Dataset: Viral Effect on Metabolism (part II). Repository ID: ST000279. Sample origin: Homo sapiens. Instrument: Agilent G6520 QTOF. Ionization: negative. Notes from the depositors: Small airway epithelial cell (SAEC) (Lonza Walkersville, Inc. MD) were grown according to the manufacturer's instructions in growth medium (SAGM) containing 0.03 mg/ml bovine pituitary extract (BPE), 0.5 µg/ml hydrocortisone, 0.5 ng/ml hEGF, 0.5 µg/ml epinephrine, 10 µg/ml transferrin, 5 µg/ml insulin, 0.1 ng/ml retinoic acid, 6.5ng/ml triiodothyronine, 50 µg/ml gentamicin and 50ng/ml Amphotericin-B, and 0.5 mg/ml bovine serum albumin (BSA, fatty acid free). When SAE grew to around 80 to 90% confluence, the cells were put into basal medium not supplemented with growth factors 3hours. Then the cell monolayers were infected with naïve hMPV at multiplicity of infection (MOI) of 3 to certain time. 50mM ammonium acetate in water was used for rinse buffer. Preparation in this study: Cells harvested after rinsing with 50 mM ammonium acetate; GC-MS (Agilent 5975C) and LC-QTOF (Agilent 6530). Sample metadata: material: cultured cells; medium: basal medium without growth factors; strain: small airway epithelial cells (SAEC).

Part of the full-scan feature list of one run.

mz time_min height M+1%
275.056 11.83 1.2e3 -
235.181 11.85 1.8e3 -
663.364 11.88 1.9e3 -
178.982 11.88 1.7e3 -
286.102 11.88 1.6e3 -
463.290 11.90 1.8e3 -
320.996 11.90 1.4e3 -
345.085 11.91 2.1e3 -
583.353 11.91 1.3e3 -
231.978 11.91 1.3e3 -
488.282 11.93 1.8e3 -
143.022 11.93 1.4e3 -
468.277 11.93 1.3e3 -
176.929 11.93 1.3e3 -
347.214 11.93 1.2e3 -
244.906 11.95 2.1e3 -
417.266 11.95 1.6e3 -
444.243 11.95 1.2e3 -
592.324 11.95 1.2e3 -
220.944 11.96 1.9e3 -
1034.991 11.98 1.9e3 -
253.217 11.98 1.7e3 -
957.968 11.98 1.7e3 -
1177.240 11.98 1.5e3 -
194.980 11.98 1.2e3 -
538.324 11.98 1.1e3 -
214.940 12.00 2.1e3 -
1062.019 12.00 1.5e3 -
490.286 12.00 1.2e3 -
94.981 12.01 2.7e3 -
246.899 12.01 1.3e3 -
143.107 12.03 1.9e3 -
291.090 12.03 1.7e3 -
263.103 12.03 1.4e3 -
196.991 12.03 1.3e3 -
394.975 12.03 1.3e3 -
128.035 12.03 1.3e3 -
417.271 12.05 1.7e3 -
426.964 12.05 1.3e3 -
365.108 12.05 1.2e3 -
253.075 12.06 3.4e3 -
503.276 12.06 1.6e3 -
352.864 12.06 1.3e3 -
165.020 12.06 1.3e3 -
476.325 12.06 1.3e3 -
263.062 12.08 2.0e3 -
474.269 12.08 1.3e3 -
280.980 12.10 2.2e3 -
245.047 12.10 1.2e3 -
512.321 12.10 1.2e3 -
275.055 12.10 1.2e3 -
665.337 12.10 1.2e3 -
530.296 12.10 1.2e3 -
447.270 12.11 2.4e3 -
273.023 12.11 1.2e3 -
444.972 12.11 1.2e3 -
194.942 12.13 2.8e3 -
192.958 12.13 1.2e3 -
290.087 12.13 1.2e3 -
473.275 12.15 2.1e3 -
192.069 12.15 1.9e3 -
426.958 12.15 1.4e3 -
501.264 12.15 1.3e3 -
448.266 12.16 1.7e3 -
245.044 12.16 1.3e3 -
472.253 12.18 2.1e3 -
173.958 12.18 1.8e3 -
486.248 12.18 1.3e3 -
531.292 12.20 1.5e3 -
275.051 12.20 1.2e3 -
371.074 12.20 1.1e3 -
196.989 12.21 1.3e3 -
495.278 12.23 1.3e3 -
248.046 12.25 1.9e3 -
494.297 12.25 1.8e3 -
444.244 12.25 1.7e3 -
474.258 12.25 1.3e3 -
358.160 12.25 1.2e3 -
225.080 12.26 1.7e3 -
232.921 12.26 1.3e3 -
254.958 12.28 3.1e3 -
174.957 12.28 1.5e3 -
365.241 12.28 1.4e3 -
418.253 12.28 1.4e3 -
201.025 12.30 1.6e3 -
388.133 12.30 1.6e3 -
130.993 12.31 2.1e3 -
165.034 12.31 2.0e3 -
132.997 12.31 1.3e3 -
530.303 12.31 1.3e3 -
271.029 12.31 1.1e3 -
512.318 12.33 1.6e3 -
470.255 12.35 3.0e3 -
463.286 12.35 1.8e3 -
211.065 12.35 1.8e3 -
352.866 12.35 1.4e3 -
469.268 12.35 1.3e3 -
505.276 12.35 1.3e3 -
275.106 12.35 1.2e3 -
531.288 12.36 1.9e3 -
543.300 12.36 1.2e3 -
468.268 12.36 1.2e3 -
446.252 12.38 1.4e3 -
505.270 12.38 1.2e3 -
515.294 12.40 3.5e3 -
565.315 12.40 1.3e3 -
345.087 12.41 2.2e3 -
232.919 12.41 1.5e3 -
263.102 12.41 1.4e3 -
317.097 12.41 1.3e3 -
231.979 12.41 1.3e3 -
194.058 12.41 1.2e3 -
511.322 12.43 3.8e3 -
194.940 12.43 2.9e3 -
517.284 12.43 2.1e3 -
357.212 12.43 2.1e3 -
261.057 12.43 1.8e3 -
471.262 12.43 1.5e3 -
178.985 12.43 1.1e3 -
253.072 12.45 2.8e3 -
513.295 12.45 2.1e3 -
529.286 12.45 1.9e3 -
262.074 12.45 1.6e3 -
286.968 12.45 1.6e3 -
661.368 12.45 1.5e3 -
177.985 12.45 1.4e3 -
178.982 12.45 1.4e3 -
537.337 12.45 1.3e3 -
665.337 12.45 1.2e3 -
293.176 12.46 1.4e3 -
276.051 12.46 1.4e3 -
555.301 12.46 1.2e3 -
217.004 12.48 2.1e3 -
176.929 12.48 1.4e3 -
274.054 12.50 3.0e3 -
663.357 12.50 2.1e3 -
490.291 12.50 1.4e3 -
337.229 12.50 1.3e3 -
275.056 12.50 1.3e3 -
635.357 12.51 2.1e3 42
516.293 12.51 1.6e3 -
462.273 12.51 1.3e3 -
156.954 12.53 2.7e3 -
471.264 12.53 1.9e3 -
502.254 12.53 1.6e3 -
181.001 12.55 3.4e3 -
664.352 12.55 1.2e3 -
503.277 12.56 2.1e3 -
98.952 12.56 2.0e3 -
339.033 12.56 1.9e3 -
180.951 12.56 1.4e3 -
491.276 12.56 1.2e3 -
134.973 12.58 2.0e3 -
518.285 12.58 1.2e3 -
262.875 12.60 1.2e3 -
416.841 12.61 1.8e3 -
380.978 12.61 1.4e3 -
366.843 12.61 1.2e3 -
162.963 12.61 1.1e3 -
220.887 12.63 3.1e3 -
280.984 12.63 1.7e3 -
350.868 12.65 2.3e3 -
326.852 12.65 2.2e3 -
513.291 12.65 2.0e3 -
260.880 12.65 1.8e3 -
418.254 12.65 1.7e3 -
474.272 12.65 1.4e3 -
621.359 12.65 1.2e3 -
248.050 12.66 1.5e3 -
162.960 12.66 1.3e3 -
583.343 12.68 1.4e3 -
333.063 12.68 1.3e3 -
637.344 12.70 1.5e3 -
460.308 12.70 1.5e3 -
318.147 12.70 1.2e3 -
511.301 12.71 1.9e3 -
246.900 12.71 1.3e3 -
400.865 12.71 1.3e3 -
220.065 12.73 2.1e3 -
291.100 12.73 2.1e3 -
365.230 12.73 1.9e3 -
82.975 12.73 1.2e3 -
132.937 12.75 1.6e3 -
165.019 12.75 1.5e3 -
297.200 12.75 1.5e3 -
516.290 12.75 1.4e3 -
592.327 12.75 1.2e3 -
609.352 12.76 1.8e3 -
345.090 12.76 1.7e3 -
297.204 12.76 1.3e3 -
210.915 12.76 1.1e3 -
271.025 12.78 1.9e3 -
391.246 12.78 1.8e3 -
206.913 12.78 1.5e3 -
495.270 12.83 1.7e3 -
261.127 12.83 1.5e3 -
156.952 12.83 1.5e3 -
238.097 12.83 1.2e3 -
624.404 12.83 1.2e3 -
269.044 12.85 2.0e3 -
